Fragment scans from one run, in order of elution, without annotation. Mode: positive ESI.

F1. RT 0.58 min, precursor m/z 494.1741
m_z <- c(80.9484, 82.9455, 117.0550, 140.9032, 142.9007, 198.8620, 200.8590, 256.8206, 258.8177, 260.8152)
h <- c(10000, 8379, 1140, 1600, 904, 3025, 2769, 2136, 5630, 2147)

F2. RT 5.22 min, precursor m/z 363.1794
m_z <- c(81.0705, 86.0970, 91.0546, 95.0860, 105.0702, 119.0859, 327.1608, 345.1331, 345.1711, 363.1816)
h <- c(1170, 1675, 1072, 967, 1261, 995, 995, 1121, 1650, 10000)

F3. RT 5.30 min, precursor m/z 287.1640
m_z <- c(95.0497, 105.0703, 107.0858, 114.1281, 119.0858, 131.0856, 133.1011, 173.0960, 269.1547, 287.1651)
h <- c(3569, 3416, 2988, 3130, 3035, 3232, 3081, 3562, 3728, 10000)

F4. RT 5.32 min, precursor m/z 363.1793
m_z <- c(87.0446, 93.0704, 149.0598, 161.0958, 173.0960, 285.1490, 299.1646, 327.1595, 345.1703, 363.1793)
h <- c(902, 934, 941, 965, 1565, 1049, 1078, 1272, 1597, 10000)

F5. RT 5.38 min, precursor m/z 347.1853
m_z <- c(81.0706, 86.0970, 93.0704, 95.0861, 105.0702, 157.1012, 203.1068, 283.1693, 329.1758, 347.1874)
h <- c(5078, 5321, 5658, 5361, 5271, 7811, 5181, 5402, 6265, 10000)

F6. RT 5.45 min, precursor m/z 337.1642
m_z <- c(86.0970, 91.0547, 93.0704, 95.0497, 105.0702, 107.0859, 109.0651, 119.0859, 319.1542, 337.1616)
h <- c(1907, 1486, 1394, 1575, 1538, 1301, 1459, 1409, 2622, 10000)

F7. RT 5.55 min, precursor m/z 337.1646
m_z <- c(81.0706, 86.0971, 93.0705, 105.0704, 107.0860, 109.0652, 273.1486, 301.1439, 319.1544, 337.1619)
h <- c(1754, 2561, 1980, 2123, 1918, 2079, 1758, 2050, 2947, 10000)

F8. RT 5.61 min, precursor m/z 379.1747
m_z <- c(81.0705, 86.0970, 91.0549, 93.0704, 105.0703, 135.0807, 315.1595, 343.1540, 361.1643, 379.1739)
h <- c(1656, 2081, 1553, 1616, 1700, 1825, 1543, 1749, 1910, 10000)

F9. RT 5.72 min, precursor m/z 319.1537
m_z <- c(81.0704, 93.0704, 95.0497, 95.0860, 105.0703, 119.0858, 120.0813, 147.0808, 301.1444, 319.1525)
h <- c(2089, 2090, 1807, 1658, 2140, 2170, 1827, 1838, 2247, 10000)

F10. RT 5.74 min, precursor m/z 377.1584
m_z <- c(81.0705, 86.0971, 87.0447, 91.0548, 93.0703, 105.0703, 109.0651, 119.0856, 359.1485, 377.1566)
h <- c(904, 960, 878, 964, 967, 1198, 932, 1047, 1487, 10000)

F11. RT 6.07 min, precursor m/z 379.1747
m_z <- c(86.0970, 93.0703, 119.0858, 179.0339, 259.0953, 315.1590, 333.1702, 343.1534, 361.1643, 379.1747)
h <- c(2107, 2332, 1969, 3062, 1908, 2146, 2062, 2124, 2189, 10000)

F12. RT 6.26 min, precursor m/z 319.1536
m_z <- c(81.0706, 95.0496, 105.0703, 107.0859, 119.0857, 131.0857, 259.1332, 277.1436, 301.1440, 319.1523)
h <- c(1847, 1578, 1632, 1488, 1642, 1526, 1469, 1589, 2317, 10000)

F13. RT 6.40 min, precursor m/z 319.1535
m_z <- c(81.0705, 91.0546, 105.0703, 107.0858, 109.0653, 119.0859, 277.1434, 301.1433, 304.0471, 319.1522)
h <- c(1859, 1512, 1940, 1699, 1532, 1884, 1782, 2742, 1934, 10000)

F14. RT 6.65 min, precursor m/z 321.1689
m_z <- c(93.0704, 105.0702, 109.0651, 145.1012, 159.0806, 159.1170, 187.1118, 285.1483, 303.1583, 321.1672)
h <- c(988, 1157, 1157, 1243, 938, 922, 1553, 1211, 1857, 10000)

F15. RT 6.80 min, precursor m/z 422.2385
m_z <- c(81.0706, 83.0497, 91.0549, 93.0706, 95.0497, 105.0700, 109.0651, 145.1012, 369.1692, 387.1783)
h <- c(7758, 9091, 7417, 7732, 7665, 8099, 7841, 7975, 8166, 10000)

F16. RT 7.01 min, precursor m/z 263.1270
m_z <- c(93.0703, 95.0861, 105.0702, 107.0858, 119.0858, 203.1065, 217.1222, 245.1162, 245.1533, 263.1257)
h <- c(1044, 985, 959, 1218, 1055, 1365, 1316, 1610, 2009, 10000)

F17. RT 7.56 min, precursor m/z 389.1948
m_z <- c(79.0549, 81.0706, 91.0548, 93.0704, 105.0702, 109.0651, 119.0856, 131.0856, 147.0804, 389.1937)
h <- c(972, 1123, 1219, 1169, 1165, 1072, 1180, 992, 1002, 10000)

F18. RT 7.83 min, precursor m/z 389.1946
m_z <- c(81.0705, 91.0547, 93.0703, 95.0497, 105.0703, 109.0652, 119.0857, 147.0807, 371.1820, 389.1933)
h <- c(1407, 1488, 1377, 1204, 1328, 1417, 1273, 1312, 1261, 10000)

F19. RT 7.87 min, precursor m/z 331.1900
m_z <- c(93.0704, 95.0860, 105.0702, 107.0858, 109.0651, 119.0859, 161.0960, 207.1009, 313.1799, 331.1886)
h <- c(1874, 1982, 2119, 2661, 2085, 1923, 2240, 3035, 2280, 10000)

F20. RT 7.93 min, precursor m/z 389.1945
m_z <- c(81.0704, 91.0548, 93.0704, 107.0859, 109.0651, 119.0857, 145.1012, 147.0805, 371.1838, 389.1928)
h <- c(1720, 2003, 1716, 1545, 1486, 1594, 1534, 1783, 1437, 10000)

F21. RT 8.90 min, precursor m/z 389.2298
m_z <- c(79.0549, 81.0704, 91.0546, 93.0703, 105.0703, 109.0651, 119.0856, 131.0857, 353.1731, 389.2305)
h <- c(821, 1066, 991, 879, 847, 1142, 865, 961, 1062, 10000)

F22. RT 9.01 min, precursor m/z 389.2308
m_z <- c(79.0549, 81.0705, 91.0547, 93.0704, 105.0702, 109.0650, 119.0859, 131.0855, 353.1713, 389.2300)
h <- c(1641, 1555, 1372, 1389, 1558, 1451, 1267, 1207, 1133, 10000)

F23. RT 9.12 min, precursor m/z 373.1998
m_z <- c(79.0549, 81.0704, 91.0547, 93.0704, 105.0702, 107.0494, 109.0652, 131.0856, 135.0805, 373.1989)
h <- c(2413, 2178, 2241, 2356, 2593, 2162, 2267, 2096, 2646, 10000)

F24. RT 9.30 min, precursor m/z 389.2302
m_z <- c(79.0549, 81.0705, 91.0547, 93.0704, 105.0702, 107.0858, 109.0651, 131.0857, 353.1732, 389.2309)
h <- c(1032, 1309, 912, 1298, 1075, 886, 917, 1134, 1249, 10000)

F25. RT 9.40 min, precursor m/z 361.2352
m_z <- c(79.0548, 81.0705, 91.0547, 93.0704, 95.0860, 105.0704, 119.0857, 131.0856, 343.2258, 361.2354)
h <- c(2217, 2363, 2407, 2499, 2069, 2350, 2477, 2274, 1954, 10000)

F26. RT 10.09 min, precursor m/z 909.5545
m_z <- c(81.0704, 93.0704, 95.0494, 95.0856, 105.0702, 119.0862, 133.1018, 157.1016, 627.3750, 909.5554)
h <- c(943, 1108, 944, 808, 1260, 884, 1017, 1011, 809, 10000)

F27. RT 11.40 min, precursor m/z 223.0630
m_z <- c(107.0862, 112.0865, 123.0808, 149.0235, 163.0866, 163.1120, 177.1143, 205.1232, 209.0128, 223.0634)
h <- c(1809, 1908, 2996, 4766, 2230, 3435, 2336, 1921, 1848, 10000)

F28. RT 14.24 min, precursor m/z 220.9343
m_z <- c(90.9771, 105.0702, 119.0857, 133.1010, 161.0961, 161.1078, 165.0548, 175.1114, 179.1051, 203.1067)
h <- c(10000, 265, 355, 302, 1053, 288, 497, 616, 571, 541)

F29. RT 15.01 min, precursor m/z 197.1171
m_z <- c(107.0859, 133.1012, 135.1169, 137.0825, 137.0964, 155.0930, 161.0961, 179.0925, 179.1069, 197.1157)
h <- c(3738, 4058, 5605, 1963, 1636, 1976, 3420, 2206, 10000, 8130)

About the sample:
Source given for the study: environmental samples
Instrument: Q Exactive
Preparation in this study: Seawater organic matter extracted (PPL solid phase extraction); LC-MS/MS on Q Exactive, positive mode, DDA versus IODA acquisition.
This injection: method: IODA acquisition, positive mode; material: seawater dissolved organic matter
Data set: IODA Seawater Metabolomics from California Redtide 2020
